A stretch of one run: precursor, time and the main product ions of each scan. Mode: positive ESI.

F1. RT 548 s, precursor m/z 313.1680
81.071 284
83.049 394
123.119 229
171.084 289
185.093 192
193.101 229
201.056 194
211.110 690
215.067 292
225.091 209
225.131 186
239.107 536
253.123 609
254.125 190
267.175 463
268.182 167
295.167 999
296.172 246

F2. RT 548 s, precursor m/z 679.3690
123.118 45
189.055 36
201.053 20
203.070 127
215.071 30
217.084 29
243.098 25
257.116 90
258.122 27
275.128 913
276.131 152
301.184 27
313.180 517
314.182 100
331.190 999
332.190 226

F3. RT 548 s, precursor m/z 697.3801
109.100 33
123.114 40
189.060 47
203.072 117
204.072 29
215.070 53
221.085 27
243.101 32
257.119 94
275.129 277
276.136 38
285.141 26
285.179 38
313.180 307
314.189 86
331.192 999
332.195 230
333.194 23

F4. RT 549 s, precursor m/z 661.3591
257.117 35
275.128 999
276.130 197
313.178 336
314.184 38
331.190 382
332.194 73

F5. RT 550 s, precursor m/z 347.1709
183.078 282
197.090 283
211.078 198
215.072 328
217.086 335
225.094 475
229.087 897
230.094 519
231.103 348
243.103 656
245.116 454
247.099 663
248.104 999
261.110 798
265.155 200
311.165 290
329.177 322
331.195 200

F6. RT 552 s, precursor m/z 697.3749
109.100 30
123.118 37
189.054 66
203.072 154
215.076 27
217.089 29
243.112 27
257.116 99
261.109 27
269.189 37
275.127 266
276.129 43
285.148 39
313.182 388
314.183 84
329.172 41
331.191 999
332.193 197

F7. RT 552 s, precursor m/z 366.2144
109.101 155
123.116 267
145.066 351
159.078 476
171.080 157
189.055 484
191.065 302
201.054 181
203.067 636
213.124 467
215.066 305
239.111 200
243.103 332
245.130 135
257.118 999
258.125 207
275.126 245
313.179 147

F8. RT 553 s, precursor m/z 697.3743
123.120 36
189.055 76
203.071 144
204.074 31
215.076 32
217.088 32
257.116 151
258.122 36
273.110 31
275.128 244
276.135 41
285.161 30
313.177 390
314.181 114
329.179 28
331.190 999
332.193 221
333.188 28

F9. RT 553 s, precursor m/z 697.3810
123.116 42
189.055 63
203.071 152
215.071 43
217.084 29
239.102 23
243.108 25
257.116 124
258.121 22
275.127 281
276.132 45
285.172 23
313.179 369
314.182 98
329.179 33
331.191 999
332.192 284
333.192 32

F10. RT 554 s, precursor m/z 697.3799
109.100 30
123.117 43
189.054 76
203.070 138
215.073 42
217.086 41
243.100 44
257.117 123
269.189 32
275.128 302
276.135 35
285.174 43
301.186 30
313.179 435
314.181 93
331.190 999
332.193 249
333.196 38

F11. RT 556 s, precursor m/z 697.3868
109.100 34
123.114 39
189.056 67
203.071 158
215.074 56
221.081 30
243.102 27
257.118 146
269.188 44
275.129 284
276.129 41
285.148 38
301.179 28
313.178 361
314.184 77
331.191 999
332.192 270
333.194 27

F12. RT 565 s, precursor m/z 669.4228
173.091 165
175.117 84
213.131 228
225.129 98
243.139 116
261.148 687
262.154 147
281.188 315
282.196 60
282.229 67
299.200 800
300.224 112
317.211 999
318.214 178
579.385 85
597.375 97
615.400 149
616.478 111

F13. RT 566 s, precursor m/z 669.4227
95.086 136
109.099 138
173.097 165
213.126 202
243.142 89
261.144 391
262.171 166
281.191 378
299.203 673
300.201 145
301.209 96
317.212 999
318.217 242
470.283 112
579.379 81
597.393 142
615.407 179
616.417 76

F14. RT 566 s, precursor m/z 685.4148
203.070 87
213.127 102
243.140 110
261.148 390
262.146 81
281.187 127
299.201 445
300.225 118
315.195 310
316.194 149
317.210 999
318.210 313
333.204 389
334.214 136
352.246 85
613.372 96
614.390 82
631.405 131

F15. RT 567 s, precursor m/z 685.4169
203.069 149
213.132 116
225.124 122
243.138 115
261.146 351
281.188 163
299.201 616
300.205 259
315.195 379
316.199 141
317.212 999
318.220 299
333.203 626
334.210 107
352.243 171
613.397 153
631.381 160
632.408 111

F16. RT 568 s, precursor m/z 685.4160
189.054 111
213.128 64
243.140 81
261.148 302
281.192 152
287.189 56
299.200 573
300.204 93
315.195 286
316.189 103
317.209 999
318.214 145
333.207 511
334.213 77
352.253 92
613.399 132
631.402 229
632.401 103

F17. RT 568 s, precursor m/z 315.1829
81.068 353
95.085 340
145.067 204
145.099 151
159.081 293
161.088 128
171.079 374
173.097 999
175.116 260
185.097 301
197.101 207
199.113 406
201.129 162
203.072 142
211.111 349
213.129 443
225.125 582
281.200 190

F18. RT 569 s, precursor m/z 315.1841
81.069 324
95.085 496
145.064 324
145.097 223
159.083 333
171.080 416
173.097 999
175.110 530
185.094 218
187.111 165
197.094 384
199.108 363
211.114 169
213.129 685
215.147 192
225.127 595
229.153 163
281.189 209

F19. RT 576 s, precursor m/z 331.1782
69.070 103
131.087 170
145.067 124
157.062 135
159.080 428
171.078 156
173.095 108
185.096 160
187.077 332
203.067 121
205.086 359
213.128 188
225.126 117
229.093 94
239.106 206
257.119 169
313.182 999
314.182 237

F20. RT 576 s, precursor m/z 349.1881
159.081 356
185.094 172
189.052 123
199.110 154
203.068 146
205.084 124
211.110 160
215.069 146
225.127 415
229.090 142
239.105 194
243.105 188
243.139 156
295.170 327
313.179 999
314.183 209
331.192 971
332.191 310

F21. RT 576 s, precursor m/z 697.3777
203.068 82
257.116 22
275.124 24
295.169 34
313.180 136
314.183 43
331.189 999
332.194 200
333.197 26
349.201 306
350.207 59

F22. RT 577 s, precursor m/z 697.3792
203.072 71
275.127 20
295.170 32
313.180 132
314.183 32
331.190 999
332.193 221
333.204 21
349.200 361
350.205 70

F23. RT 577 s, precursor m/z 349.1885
159.081 290
171.079 105
185.094 105
187.075 107
203.072 171
205.086 134
211.112 97
225.128 376
229.087 128
239.105 179
243.134 154
253.122 107
267.175 122
295.168 242
313.179 819
314.180 161
331.191 999
332.191 240

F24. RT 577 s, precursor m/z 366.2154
69.070 209
145.064 281
159.081 702
191.068 264
203.075 548
205.085 232
213.091 270
215.069 249
225.128 844
229.088 249
239.109 377
243.140 308
257.114 261
295.167 628
313.178 999
331.193 871
332.194 315
349.199 478

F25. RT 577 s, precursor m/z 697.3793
203.069 54
295.168 30
313.180 131
314.182 29
331.190 999
332.193 210
333.199 22
349.200 320
350.204 68

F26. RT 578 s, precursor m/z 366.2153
131.084 124
159.080 360
189.056 128
191.073 130
203.069 376
211.112 205
225.129 318
229.085 243
239.110 203
243.133 222
253.118 121
257.118 206
267.175 126
295.166 497
313.183 546
331.187 999
332.190 207
349.202 245

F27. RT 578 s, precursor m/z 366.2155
109.100 215
159.080 495
189.056 173
197.097 205
203.070 383
215.074 232
225.126 766
226.128 191
239.107 192
243.136 150
257.112 318
267.167 187
277.157 161
295.170 579
313.182 732
331.187 999
332.189 351
349.201 360

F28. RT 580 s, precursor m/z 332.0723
159.081 40
168.005 26
187.075 58
205.084 48
301.035 31
313.179 173
314.182 37
316.057 999
317.061 196
318.063 29

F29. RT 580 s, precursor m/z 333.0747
131.087 20
159.082 49
168.005 33
171.079 23
187.074 70
205.085 37
225.124 22
301.033 37
313.181 149
314.182 76
316.058 999
317.062 400
318.066 58
331.082 645
331.186 43

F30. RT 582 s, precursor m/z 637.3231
109.101 606
191.071 790
203.071 307
205.083 227
243.098 195
271.133 841
273.145 212
287.126 242
289.143 561
291.156 299
295.173 208
311.163 687
312.161 281
313.178 999
314.181 199
565.291 327
583.301 245
601.311 264

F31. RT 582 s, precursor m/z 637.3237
109.102 635
191.070 623
203.069 330
205.086 289
243.099 246
257.116 209
271.130 999
272.136 249
289.143 721
295.170 270
311.163 819
312.168 211
313.179 848
314.185 241
331.186 287
565.294 270
583.305 259
601.319 291

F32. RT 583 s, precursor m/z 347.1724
145.064 149
159.081 370
171.082 175
183.078 127
185.096 207
187.074 128
201.054 132
203.071 258
205.085 172
215.072 163
225.125 422
239.103 191
243.135 180
253.123 194
267.171 143
295.167 226
313.179 826
331.190 999

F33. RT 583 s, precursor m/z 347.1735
145.066 210
159.082 305
171.078 155
185.094 235
203.070 261
205.086 163
211.110 166
215.072 182
225.125 358
229.083 189
239.107 140
243.137 122
253.119 226
267.174 132
295.169 273
313.180 822
331.191 999
332.189 142

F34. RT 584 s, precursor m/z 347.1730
145.064 252
159.081 430
171.079 283
185.098 341
201.054 188
203.071 313
205.087 254
215.072 205
225.090 182
225.128 449
239.107 226
243.103 170
243.137 192
253.121 249
271.132 194
295.169 258
313.180 797
331.191 999

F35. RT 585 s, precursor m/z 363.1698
183.078 142
199.075 183
201.093 173
211.078 180
215.070 122
217.088 150
218.096 125
229.085 868
230.092 463
231.099 162
243.099 159
247.097 273
248.105 999
249.106 208
287.129 130
311.160 208
313.148 138
329.176 252

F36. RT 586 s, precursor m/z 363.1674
183.079 109
211.075 137
215.069 191
217.085 185
227.110 114
229.087 999
230.093 423
231.098 120
243.109 80
247.097 370
248.102 834
249.106 174
261.111 76
311.165 216
313.144 107
329.174 224
330.175 111
331.196 131

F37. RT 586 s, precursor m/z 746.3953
185.102 90
201.049 111
203.093 67
204.072 72
243.081 65
271.131 218
275.131 111
277.188 65
289.142 183
313.184 110
329.182 136
331.193 983
332.196 228
332.267 72
347.184 999
348.188 326
382.218 252
383.219 165

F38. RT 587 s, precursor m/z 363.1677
183.080 114
199.075 91
201.087 85
211.077 165
215.073 71
217.083 139
218.090 83
229.085 999
230.091 318
231.094 74
247.099 223
248.103 720
249.105 167
273.111 100
311.170 216
313.142 166
329.175 247
331.179 66

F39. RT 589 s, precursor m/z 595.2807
85.066 75
177.047 34
189.051 58
191.068 126
203.059 43
227.143 164
228.152 46
229.091 33
229.123 60
253.122 35
271.132 999
272.138 165
272.201 32
289.142 376
290.146 57
523.256 43
542.448 34
559.266 79

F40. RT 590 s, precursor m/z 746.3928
185.094 110
189.053 257
203.068 285
215.072 168
227.149 155
241.120 136
253.120 163
259.136 388
271.133 813
272.142 167
289.146 818
311.166 116
329.180 126
331.189 615
332.193 191
347.178 291
382.222 999
383.224 195

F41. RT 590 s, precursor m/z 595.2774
81.069 25
85.067 81
189.055 29
191.070 69
203.079 33
215.067 27
227.142 204
228.144 26
253.121 92
271.131 999
272.139 187
289.144 339
290.158 35
541.260 53
542.288 27
559.283 45
577.287 30
579.839 24

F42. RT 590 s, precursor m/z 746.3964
171.078 161
189.053 189
201.054 137
203.067 235
215.065 221
227.145 261
229.084 157
241.123 122
253.113 122
259.133 383
271.132 656
289.141 712
290.145 140
331.188 564
332.193 202
347.186 211
382.222 999
383.227 211

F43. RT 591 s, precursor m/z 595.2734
85.065 79
186.096 22
191.071 57
227.141 131
228.148 28
229.083 37
243.137 40
253.121 64
271.132 999
272.134 197
289.147 240
290.144 57
541.249 68
559.276 85
577.284 38

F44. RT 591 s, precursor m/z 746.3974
185.098 161
189.056 316
201.057 172
203.070 393
215.074 155
227.144 226
229.086 183
243.100 206
259.133 451
271.131 888
272.138 194
289.142 922
311.159 154
329.176 167
331.189 634
347.181 196
382.223 999
383.227 235

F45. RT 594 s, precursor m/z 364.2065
159.084 146
201.083 116
203.067 117
229.087 439
230.094 266
243.104 127
245.121 111
247.124 152
248.104 473
249.110 142
273.111 999
274.117 249
291.143 122
311.162 118
313.179 125
329.172 294
331.191 203
349.203 131

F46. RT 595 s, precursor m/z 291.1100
157.065 107
171.081 208
184.087 135
185.097 289
186.098 142
191.063 131
197.093 117
198.107 138
199.112 352
209.091 130
211.075 110
211.112 111
215.067 117
229.092 144
253.123 251
255.111 156
273.112 999
274.113 198

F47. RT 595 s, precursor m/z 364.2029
95.086 168
159.081 107
203.074 95
211.109 95
217.085 93
229.083 200
230.094 199
243.101 100
247.097 106
248.106 453
249.105 93
255.102 165
273.113 999
274.117 173
291.121 94
311.166 97
329.170 132
331.192 142

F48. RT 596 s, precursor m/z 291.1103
145.060 70
157.063 60
169.099 70
171.079 125
185.095 111
186.101 107
196.085 77
199.115 69
209.097 79
211.074 82
215.069 72
225.092 94
229.085 74
237.091 95
243.107 82
253.124 68
273.111 999
274.117 196

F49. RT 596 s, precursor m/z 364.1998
95.085 174
211.113 52
215.068 56
217.090 51
227.105 64
229.087 102
230.091 158
243.106 52
245.117 97
248.104 329
255.106 111
258.123 48
273.113 999
274.114 197
275.120 46
291.123 125
329.172 69
331.188 53

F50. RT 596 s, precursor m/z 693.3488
255.125 32
273.112 663
274.115 103
275.100 25
290.152 21
291.124 908
292.125 134
293.140 23
311.175 23
329.174 256
330.176 80
331.185 23
347.185 999
347.328 31
348.188 233
349.200 30
399.804 31
611.531 21

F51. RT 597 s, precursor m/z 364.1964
95.086 92
199.108 75
203.074 72
211.113 97
229.087 192
230.091 215
243.100 88
245.116 62
246.122 63
247.099 63
248.103 485
249.108 86
255.102 108
261.115 60
273.111 999
274.116 165
291.122 115
329.174 74

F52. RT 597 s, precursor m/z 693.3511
270.728 26
273.112 615
274.113 84
275.128 31
291.123 634
292.129 125
311.167 32
329.179 256
330.180 44
331.193 26
333.205 22
347.184 999
348.193 183
641.299 23

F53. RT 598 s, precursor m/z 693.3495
95.081 53
235.102 26
273.111 565
274.115 94
291.122 679
291.270 27
292.130 148
314.194 22
329.173 218
330.175 52
331.187 33
347.185 999
347.328 38
348.186 225
349.192 62

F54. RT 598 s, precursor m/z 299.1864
71.048 54
93.079 87
207.102 56
213.129 190
224.087 71
225.135 86
251.172 55
286.049 999
287.055 59

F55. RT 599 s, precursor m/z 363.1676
95.085 165
217.086 104
227.108 146
229.088 195
230.095 312
231.099 97
243.101 113
245.117 135
247.104 127
248.105 773
249.109 113
255.100 100
258.126 112
261.115 105
273.112 999
274.114 135
291.120 99
329.172 100

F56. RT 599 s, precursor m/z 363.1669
95.087 140
211.106 105
218.094 127
227.105 124
229.086 352
230.093 514
231.095 110
243.100 119
245.114 150
246.123 102
247.095 188
248.106 774
249.107 117
255.099 110
261.116 130
273.111 999
274.116 152
329.176 142

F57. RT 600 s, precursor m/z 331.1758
145.062 114
157.067 112
159.082 470
171.082 209
173.096 165
175.075 112
185.093 174
187.075 336
199.110 157
213.126 266
239.105 179
255.137 150
257.115 298
271.132 285
313.180 337
315.046 353
316.057 999
317.059 178

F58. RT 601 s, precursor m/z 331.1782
145.066 262
159.081 586
185.097 221
187.076 292
187.114 161
199.107 197
201.129 214
213.123 296
226.134 145
227.141 192
255.137 213
257.118 345
271.135 288
313.180 446
314.180 163
315.051 227
316.058 999
317.062 206

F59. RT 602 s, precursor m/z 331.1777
145.065 394
157.062 207
159.082 766
171.077 287
185.096 199
187.075 383
199.073 246
199.111 453
213.123 519
227.106 235
227.142 221
255.140 384
257.118 515
271.132 353
313.182 483
315.052 222
316.059 999
317.058 270

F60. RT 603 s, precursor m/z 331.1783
145.070 248
159.082 675
171.079 423
173.095 324
185.095 301
187.076 501
199.076 361
199.109 454
201.124 289
213.127 670
217.085 341
225.121 257
229.084 306
255.139 440
257.122 391
271.132 729
313.179 633
316.061 999

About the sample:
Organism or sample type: Eremophila glabra
Mass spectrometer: micrOTOF-Q II
Study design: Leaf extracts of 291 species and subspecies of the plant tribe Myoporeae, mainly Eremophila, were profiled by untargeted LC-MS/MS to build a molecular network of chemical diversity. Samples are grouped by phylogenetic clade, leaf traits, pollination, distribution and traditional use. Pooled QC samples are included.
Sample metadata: phylogenetic clade: h14; material: leaf extract; setting: eremean
Study: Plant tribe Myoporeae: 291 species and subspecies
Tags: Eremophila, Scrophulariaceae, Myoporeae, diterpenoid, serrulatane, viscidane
